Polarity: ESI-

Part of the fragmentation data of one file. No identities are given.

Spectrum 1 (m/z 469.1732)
> 10 %:
205.054	190.028	175.005	149.026	147.012	119.016
≤ 10 %:
164.046	163.039	135.049	121.030

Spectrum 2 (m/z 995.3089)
> 10 %:
505.098	300.028
≤ 10 %:
690.121	447.093	445.080	271.025	255.030	151.001

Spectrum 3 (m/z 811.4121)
> 10 %:
300.028	271.026
≤ 10 %:
299.060	255.032	243.030

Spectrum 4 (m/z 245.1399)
> 10 %:
154.952	126.836

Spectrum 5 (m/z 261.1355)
> 10 %:
232.061	125.097

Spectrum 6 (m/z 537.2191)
> 10 %:
314.041	299.024	285.040	271.023	243.031	205.055	192.069	183.154	175.043	125.025

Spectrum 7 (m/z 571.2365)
> 10 %:
323.018	300.035	271.030	255.025	205.123	205.049	153.092	152.015	138.069	125.027

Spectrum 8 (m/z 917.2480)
> 10 %:
668.140	579.139	505.089	447.091	315.055	299.015	284.034	255.031
≤ 10 %:
283.027	271.023

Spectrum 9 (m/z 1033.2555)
> 10 %:
638.125	299.020
≤ 10 %:
989.253	665.183	651.159	329.142	327.124	314.048	301.040	271.028

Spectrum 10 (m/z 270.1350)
> 10 %:
215.053	202.035	201.025	196.023	167.062	161.079	154.036	145.178	129.069	116.068

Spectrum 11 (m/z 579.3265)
> 10 %:
387.110	284.034	255.031	227.036	181.051	166.028	151.005
≤ 10 %:
402.133	203.083	137.026

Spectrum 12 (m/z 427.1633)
> 10 %:
271.025	268.038	267.035	255.032	243.031	239.036	227.042	223.041	211.044	125.028

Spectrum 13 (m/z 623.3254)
> 10 %:
417.114	223.053	164.062	152.013	149.026	108.022
≤ 10 %:
399.095	255.104	190.067	190.030

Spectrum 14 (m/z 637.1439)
> 10 %:
389.144	326.093	300.030	271.051	255.026	251.098	218.080	215.124	193.051	133.038

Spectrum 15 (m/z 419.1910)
> 10 %:
372.102	333.060	275.067	268.316	261.209	249.885	196.954	196.078	151.069	130.093

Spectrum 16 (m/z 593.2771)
> 10 %:
417.109	193.055	152.011	134.038	108.022
≤ 10 %:
399.092	283.039	271.029	268.037	160.018

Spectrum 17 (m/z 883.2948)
> 10 %:
477.104	314.046	299.035	271.032	125.025
≤ 10 %:
357.056	300.030	285.042	283.115	243.025

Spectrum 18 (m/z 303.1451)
> 10 %:
296.332	279.272	262.109	241.305	233.186	226.061	193.969	187.096	155.851	135.040

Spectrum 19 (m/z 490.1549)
> 10 %:
313.043	298.012	285.040	270.019	255.029	151.005	136.990	135.045
≤ 10 %:
243.027	215.035

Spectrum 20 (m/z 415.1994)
> 10 %:
362.272	295.076	277.731	271.026	267.126	166.030	150.036	137.031	127.077	117.846

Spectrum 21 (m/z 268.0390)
> 10 %:
239.036	211.046	195.046	183.043	182.036	167.053	155.057	139.057	119.056	117.037

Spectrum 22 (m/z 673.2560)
> 10 %:
444.152	432.157	414.150	398.116	386.158	385.147	355.107	283.110	152.074	122.062

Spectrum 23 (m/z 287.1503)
> 10 %:
239.038	135.053	125.101

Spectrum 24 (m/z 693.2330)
> 10 %:
357.055	300.031	273.116	193.044	175.041	163.039	161.029	160.027	149.064	119.052

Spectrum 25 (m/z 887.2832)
> 10 %:
638.127	301.035	299.021
≤ 10 %:
505.096	323.084	315.052	271.026	178.999	175.008	151.002

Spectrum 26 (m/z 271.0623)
> 10 %:
243.085	215.040	180.697	119.051

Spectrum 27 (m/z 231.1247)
> 10 %:
149.070

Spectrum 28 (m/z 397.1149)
> 10 %:
271.033	255.028	221.121	202.071	199.047	181.063	152.026	147.043	108.021	103.059

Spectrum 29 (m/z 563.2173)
> 10 %:
314.046	299.029	271.025	255.031	243.031	152.013	108.022
≤ 10 %:
417.098	163.041	119.053

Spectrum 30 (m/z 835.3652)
> 10 %:
463.089	300.029	299.022
≤ 10 %:
671.228	464.095	271.026	178.999	151.003

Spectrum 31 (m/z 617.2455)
> 10 %:
402.130	387.113	181.048	166.026	151.000	137.025	125.026
≤ 10 %:
359.112	284.036	177.013

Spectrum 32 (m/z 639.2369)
> 10 %:
314.044	299.021	271.025	165.020
≤ 10 %:
269.043

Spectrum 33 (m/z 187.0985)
> 10 %:
172.197	170.100	156.862	154.080	151.108	149.823	145.064	144.168	129.078	117.898

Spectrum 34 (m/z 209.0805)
> 10 %:
203.409	201.657	182.048	174.802	141.693	141.099	129.715

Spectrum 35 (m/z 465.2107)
> 10 %:
389.188	303.233	271.026	255.026	226.207	176.022	169.082	151.007	131.041	125.027

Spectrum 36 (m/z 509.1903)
> 10 %:
307.026	284.033	255.030	228.041	227.037	151.001
≤ 10 %:
285.040	240.017	213.080	165.152

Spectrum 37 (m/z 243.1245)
> 10 %:
232.061	226.036	187.050	174.046	159.050	143.055

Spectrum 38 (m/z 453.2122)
> 10 %:
387.971	231.139	222.017	215.113	191.109	187.118	171.096	161.092	153.093	136.051

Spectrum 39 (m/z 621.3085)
> 10 %:
402.134	387.109	299.058	283.027	271.062	255.030	181.052	166.029	165.020	151.005

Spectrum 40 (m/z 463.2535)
> 10 %:
303.217	301.074	299.058	286.050	271.026	255.032	164.015	151.004	136.020	107.017

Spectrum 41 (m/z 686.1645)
> 10 %:
566.804	520.190	419.150	362.962	300.027	284.048	225.780	175.044
